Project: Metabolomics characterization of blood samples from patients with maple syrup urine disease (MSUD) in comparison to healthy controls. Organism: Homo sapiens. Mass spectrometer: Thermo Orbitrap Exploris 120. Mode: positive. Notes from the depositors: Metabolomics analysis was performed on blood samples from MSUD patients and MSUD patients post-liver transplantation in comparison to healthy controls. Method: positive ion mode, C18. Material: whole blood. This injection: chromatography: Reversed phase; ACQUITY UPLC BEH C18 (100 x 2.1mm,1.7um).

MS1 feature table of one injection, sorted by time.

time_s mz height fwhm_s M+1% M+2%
36 147.044 3.0e6 4 - -
36 142.035 1.9e6 5 - -
36 83.061 1.2e6 7 - -
36 273.084 8.6e5 2 - -
36 298.096 8.2e5 4 - -
36 105.073 2.9e6 8 - -
36 311.039 2.3e6 4 - -
36 90.526 9.4e5 4 - -
36 271.042 9.9e5 8 - -
36 668.025 9.4e5 3 - -
36 252.011 8.2e5 7 - -
37 75.081 1.6e6 7 - -
37 652.052 1.1e6 6 - -
37 214.092 8.3e5 3 - -
37 161.066 1.1e6 8 - -
37 630.070 8.9e5 10 - -
38 203.223 6.7e6 4 11 -
38 73.047 4.0e6 5 - -
38 105.003 2.6e6 2 - -
38 161.029 9.5e5 8 - -
38 128.019 4.7e6 8 - -
39 121.065 4.9e6 4 - -
39 119.019 1.7e6 6 - -
39 450.018 9.4e5 7 - -
39 122.126 2.6e6 14 - -
39 189.097 2.0e6 9 - -
39 157.011 1.6e6 3 - -
39 129.040 8.4e5 9 - -
40 90.055 8.4e6 14 - -
40 118.091 9.9e5 4 - -
40 103.112 1.0e7 8 - -
40 219.071 3.6e6 11 13 -
40 426.990 1.1e6 12 - -
40 145.034 9.0e5 8 - -
40 301.016 8.5e5 9 - -
41 105.003 4.6e6 5 - -
41 147.050 3.8e6 8 - -
41 249.045 3.4e6 9 - -
41 347.024 2.8e6 6 - -
41 79.076 2.2e6 19 - -
41 223.063 2.1e6 10 - -
41 362.998 1.4e6 4 - -
41 325.042 1.2e6 5 - -
41 73.047 5.6e6 22 - -
41 86.993 2.6e6 8 - -
41 87.081 1.8e6 14 - -
41 118.080 9.8e5 3 - -
41 106.004 8.1e5 6 - -
41 603.022 8.0e5 8 - -
42 174.992 2.7e6 10 - -
42 254.124 1.9e6 6 - -
42 203.040 1.4e6 9 - -
42 371.100 1.3e6 15 - -
42 113.060 9.0e5 13 - -
42 113.021 8.4e5 9 - -
42 88.076 6.0e6 27 - -
42 119.086 3.8e6 13 17 -
42 161.011 2.4e6 9 - -
42 85.102 1.2e6 12 - -
42 193.002 1.1e6 8 - -
43 121.065 5.6e6 4 - -
43 179.022 2.3e6 10 - -
43 131.019 2.1e6 10 - -
43 210.985 2.0e6 12 - -
43 428.036 1.8e6 12 - -
43 221.050 1.7e6 10 - -
43 113.009 1.0e6 12 - -
43 150.026 9.7e5 5 - -
43 405.008 9.0e5 9 - -
43 104.115 8.0e5 16 - -
43 91.058 8.1e6 18 - -
43 228.995 3.2e6 11 - -
43 166.995 1.0e6 10 - -
43 156.974 9.3e5 9 - -
44 372.544 9.6e5 3 - -
44 121.065 5.6e6 8 - -
44 324.058 1.7e6 5 - -
44 151.057 1.2e6 2 - -
44 230.113 9.4e5 4 - -
44 135.084 8.3e5 2 - -
44 136.062 2.8e6 4 - -
44 178.053 2.4e6 3 - -
44 370.051 2.4e6 2 - -
44 112.051 2.3e6 4 - -
44 219.134 1.2e6 4 - -
44 386.025 8.8e5 5 - -
44 124.039 8.0e5 10 - -
45 364.064 1.4e7 4 11 -
45 104.053 1.0e7 7 6 -
45 82.066 9.2e6 3 - -
45 113.035 8.4e6 8 4 -
45 200.040 4.0e6 9 - -
45 160.014 1.9e6 10 - -
45 402.020 1.8e6 4 - -
45 214.011 1.3e6 4 - -
45 205.028 9.4e5 8 - -
45 233.982 8.5e5 5 - -
45 198.037 4.1e6 4 - -
45 386.046 2.8e6 4 - -
45 176.055 2.5e6 4 - -
45 233.059 1.2e6 4 - -
45 158.045 9.0e5 3 - -
46 346.046 4.9e6 6 - -
46 148.042 3.0e6 7 - -
46 172.040 2.6e6 16 - -
46 154.035 1.0e6 6 - -
46 286.096 2.8e6 6 - -
46 87.027 1.9e6 6 - -
46 179.048 1.6e6 5 - -
46 115.029 1.0e6 5 - -
46 172.045 7.7e5 12 - -
47 124.059 9.8e6 4 - -
47 330.072 8.4e6 6 12 -
47 145.049 2.5e6 29 - -
47 352.054 1.0e6 6 - -
48 136.076 7.6e6 6 - -
48 102.092 6.0e6 18 - -
48 128.019 6.8e6 6 - -
48 137.059 2.5e6 14 - -
49 137.039 2.4e6 8 - -
50 247.128 8.2e5 9 - -
50 107.049 7.7e5 15 - -
50 137.015 2.0e6 2 - -
50 686.097 1.3e6 6 - -
50 124.052 1.2e6 9 - -
51 664.115 7.8e6 5 26 8
51 332.561 6.8e6 6 31 -
51 542.067 1.3e6 4 - -
51 175.108 4.5e6 8 - -
52 130.050 1.0e7 6 - -
52 259.093 1.9e6 7 19 -
52 103.112 5.7e6 22 - -
52 119.086 3.3e6 8 - -
52 96.045 1.2e6 9 - -
52 84.067 1.1e6 8 - -
52 182.103 1.1e6 7 - -
52 123.031 1.1e6 7 - -
52 132.097 3.3e6 5 - -
52 132.073 1.6e6 6 - -
52 132.096 1.4e6 7 - -
52 196.983 1.3e6 6 - -
52 223.031 8.8e5 10 - -
53 130.050 1.1e7 3 - -
53 273.084 5.7e6 6 11 -
53 110.035 2.0e6 10 - -
53 119.035 2.0e6 8 - -
53 205.020 2.0e6 7 - -
53 181.009 1.5e6 8 - -
53 82.066 1.1e7 9 - -
53 138.043 7.0e6 8 7 -
53 282.119 1.9e6 4 - -
53 246.144 1.4e6 9 - -
53 256.991 9.6e5 20 - -
54 165.054 1.1e7 8 - -
54 295.066 1.1e7 9 12 -
54 268.140 5.3e6 12 10 -
54 311.039 5.1e6 10 - -
54 318.119 2.7e6 10 21 -
54 248.149 1.0e6 6 - -
54 123.040 1.0e6 15 - -
54 175.998 9.7e5 10 - -
54 98.512 7.9e5 15 - -
54 82.538 6.7e6 12 - -
55 128.019 7.5e6 7 - -
55 121.065 5.6e6 5 - -
55 137.017 1.2e6 4 - -
55 84.095 1.0e6 5 - -
55 283.282 9.6e5 23 - -
55 83.038 9.6e5 8 - -
55 88.112 1.2e6 13 - -
57 94.045 2.6e6 18 - -
57 91.055 6.2e6 11 - -
57 219.134 1.6e6 8 - -
57 241.154 1.3e6 12 - -
57 280.091 1.3e6 7 - -
58 154.044 1.6e6 7 - -
59 95.049 4.2e6 8 - -
59 132.129 3.3e6 2 - -
59 114.073 7.2e6 31 - -
60 213.123 2.1e6 12 - -
60 269.160 1.2e6 9 - -
61 106.050 3.0e6 15 - -
61 82.066 9.9e6 1 - -
61 128.019 6.7e6 8 - -
61 313.051 2.1e6 5 17 -
62 113.035 1.3e7 10 6 -
62 132.106 8.3e6 7 - -
62 267.058 6.7e6 8 14 -
62 245.076 2.8e6 6 - -
62 81.521 1.1e6 5 - -
62 296.065 1.1e6 11 - -
62 230.186 1.0e6 8 - -
62 109.065 8.0e5 10 - -
62 132.096 5.3e6 3 - -
62 360.032 2.7e6 7 - -
62 283.032 1.3e6 7 - -
62 214.058 9.2e5 7 - -
62 304.066 8.1e5 4 - -
63 82.066 1.0e7 2 - -
63 322.076 4.8e6 5 12 -
63 83.061 1.8e6 26 - -
63 73.532 1.5e6 18 - -
63 86.993 1.3e6 4 - -
63 95.049 7.0e6 6 11 -
63 344.058 4.8e6 8 15 -
63 137.059 2.6e6 25 - -
63 107.049 1.4e6 12 - -
63 453.170 1.2e6 4 - -
63 179.990 1.2e6 28 - -
63 118.065 1.1e6 6 - -
64 91.055 1.1e7 6 7 -
64 119.049 1.0e7 7 11 -
64 147.044 9.0e6 8 10 -
64 121.065 6.4e6 38 - -
64 258.110 5.3e6 10 - -
64 242.018 9.4e5 5 - -
64 503.150 7.7e5 4 - -
64 102.092 6.9e6 6 - -
64 204.063 6.9e6 9 13 -
64 220.037 4.2e6 6 - -
64 193.040 8.0e5 7 - -
64 235.074 7.9e5 3 - -
65 116.071 1.3e7 21 - -
65 82.066 1.0e7 6 - -
65 103.054 1.5e6 5 - -
65 233.149 1.4e6 7 - -
65 115.075 9.1e5 8 - -
65 327.079 9.0e5 9 - -
65 226.045 9.0e5 12 - -
65 305.097 1.1e6 3 - -
66 83.536 1.1e6 26 - -
66 84.096 9.6e5 6 - -
66 207.985 8.7e5 27 - -
66 87.094 1.2e6 14 - -
66 170.021 8.5e5 5 - -
66 260.160 8.3e5 9 - -
66 154.047 2.1e6 16 - -
67 132.076 5.4e6 8 7 -
67 119.086 3.3e6 12 - -
67 88.076 5.3e6 7 - -
68 82.538 5.8e6 6 - -
68 84.067 9.3e5 6 - -
69 87.100 1.1e7 4 - -
69 102.092 4.9e6 7 - -
69 233.113 1.4e6 14 - -
70 132.129 5.0e6 3 - -
70 176.066 1.9e6 8 - -
70 200.076 1.2e6 9 - -
71 154.084 5.2e6 12 - -
71 132.131 4.7e6 4 - -
71 134.106 3.8e6 15 - -
71 132.113 2.2e6 11 - -
71 132.091 1.9e6 4 - -
71 192.039 1.0e6 7 - -
71 170.058 1.0e6 9 - -
72 132.110 2.1e6 6 - -
72 218.087 9.3e5 11 - -
72 119.086 3.3e6 7 - -
72 132.115 9.4e5 6 - -
73 128.019 9.6e6 11 - -
73 84.067 8.5e5 4 - -
73 132.108 3.5e6 5 - -
73 86.112 8.4e5 3 - -
73 82.066 9.4e6 6 - -
73 110.009 4.0e6 41 - -
73 135.003 8.6e5 8 - -
74 132.128 2.1e6 4 - -
75 88.076 5.6e6 8 - -
75 103.112 5.6e6 4 - -
75 102.128 2.7e6 15 - -
76 193.068 9.3e5 4 - -
76 194.117 1.6e6 8 - -
77 114.073 7.3e6 14 - -
77 103.112 5.4e6 2 - -
78 105.003 3.6e6 16 - -
78 152.057 1.7e6 4 - -
79 88.076 6.2e6 7 - -
79 134.045 1.5e6 10 - -
80 175.448 1.1e6 2 - -
80 262.668 9.7e5 4 - -
80 348.070 1.3e7 2 9 -
80 162.058 1.2e7 2 8 5
80 537.168 7.9e6 2 25 -
80 284.098 6.4e6 3 11 -
80 203.139 5.7e6 2 10 -
80 102.092 5.3e6 7 - -
80 138.043 5.2e6 3 - -
80 265.085 3.6e6 3 - -
80 215.139 2.7e6 2 - -
80 216.617 2.3e6 3 28 -
80 239.102 2.1e6 2 - -
80 261.144 2.1e6 2 - -
80 361.171 2.0e6 3 - -
80 110.035 2.0e6 3 - -
80 136.062 2.0e6 4 - -
80 280.129 1.7e6 2 - -
80 119.035 1.5e6 3 - -
80 270.144 1.5e6 3 - -
80 288.202 1.5e6 3 - -
80 127.050 1.4e6 5 - -
80 184.618 1.4e6 2 - -
80 337.062 1.3e6 3 - -
80 241.154 1.1e6 9 - -
80 209.126 1.1e6 2 - -
80 276.155 1.0e6 3 - -
80 327.166 9.8e5 2 - -
80 220.064 9.5e5 2 - -
80 432.227 8.8e5 2 - -
80 261.631 8.5e5 2 - -
80 223.634 8.5e5 3 - -
80 446.223 8.3e5 2 - -
80 202.118 8.1e5 4 - -
81 559.150 6.7e6 3 29 -
81 103.112 6.6e6 3 - -
81 364.064 4.2e6 3 - -
81 575.124 4.2e6 3 29 14
81 268.104 4.1e6 3 - -
81 366.132 1.6e6 3 - -
81 334.160 1.6e6 3 - -
81 262.165 1.6e6 2 - -
81 316.186 1.6e6 3 - -
81 375.187 1.5e6 7 - -
81 304.150 1.3e6 3 - -
81 318.166 1.2e6 3 - -
81 333.176 1.2e6 2 - -
81 214.634 1.2e6 2 - -
81 340.197 1.1e6 3 - -
81 173.078 1.1e6 3 - -
81 327.059 1.1e6 2 - -
81 144.065 1.0e6 4 - -
81 653.111 9.8e5 2 - -
81 205.021 9.2e5 2 - -
81 370.052 9.1e5 3 - -
81 112.051 9.1e5 3 - -
81 214.647 8.9e5 5 - -
81 386.046 8.8e5 3 - -
81 225.084 8.6e5 2 - -
81 245.128 8.3e5 2 - -
81 347.192 8.3e5 3 - -
81 306.166 8.2e5 2 - -
81 284.160 8.1e5 3 - -
81 314.171 7.8e5 3 - -
81 317.181 7.8e5 2 - -
81 159.113 7.8e5 2 - -
81 326.182 7.7e5 2 - -
81 246.144 7.7e5 3 - -
81 310.175 6.2e6 6 21 -
81 384.187 1.1e6 4 - -
81 82.066 9.0e6 5 - -
81 132.077 5.0e6 8 - -
81 322.054 7.8e5 8 - -
82 103.054 1.9e6 8 - -
82 464.080 1.7e6 4 - -
83 132.077 5.3e6 3 - -
83 128.019 1.0e7 12 - -
83 82.066 9.1e6 3 - -
84 145.122 1.3e6 33 - -
85 253.118 1.5e6 5 - -
85 149.048 8.3e5 4 - -
85 116.071 1.1e7 24 - -
85 82.066 9.6e6 2 - -
85 147.050 4.9e6 7 - -
85 401.213 8.4e5 8 - -
86 103.112 9.7e6 14 - -
86 102.092 4.9e6 4 - -
86 164.074 2.6e6 4 - -
88 217.154 1.5e6 6 - -
88 88.076 6.7e6 10 - -
88 110.009 4.9e6 5 - -
89 86.097 6.1e6 2 - -
89 103.054 4.5e6 7 - -
89 82.066 1.0e7 4 - -
90 132.077 3.7e6 3 - -
91 110.009 6.0e6 3 - -
91 114.091 4.2e6 75 - -
91 127.039 1.7e6 121 - -
91 101.060 1.3e6 117 - -
91 135.080 1.0e6 88 - -
91 148.051 9.9e5 45 - -
92 114.073 7.3e6 11 - -
92 106.050 2.1e6 28 - -
92 102.971 1.3e6 45 - -
92 480.255 8.5e5 7 - -
92 153.041 5.6e6 8 6 -
92 285.082 2.1e6 8 16 -
93 103.054 7.4e6 4 - -
93 83.086 3.6e6 52 - -
93 307.064 1.6e6 8 - -
93 166.079 7.7e5 3 - -
93 82.066 1.0e7 8 - -
93 323.038 2.1e6 8 - -
94 189.097 3.5e6 42 - -
94 177.024 2.4e6 49 - -
94 149.048 1.0e6 10 - -
95 88.076 6.5e6 4 7 -
95 106.073 5.4e6 3 - -
95 98.068 1.8e6 3 - -
95 132.077 3.9e6 16 - -
95 171.108 2.1e6 6 - -
95 135.074 1.8e6 4 - -
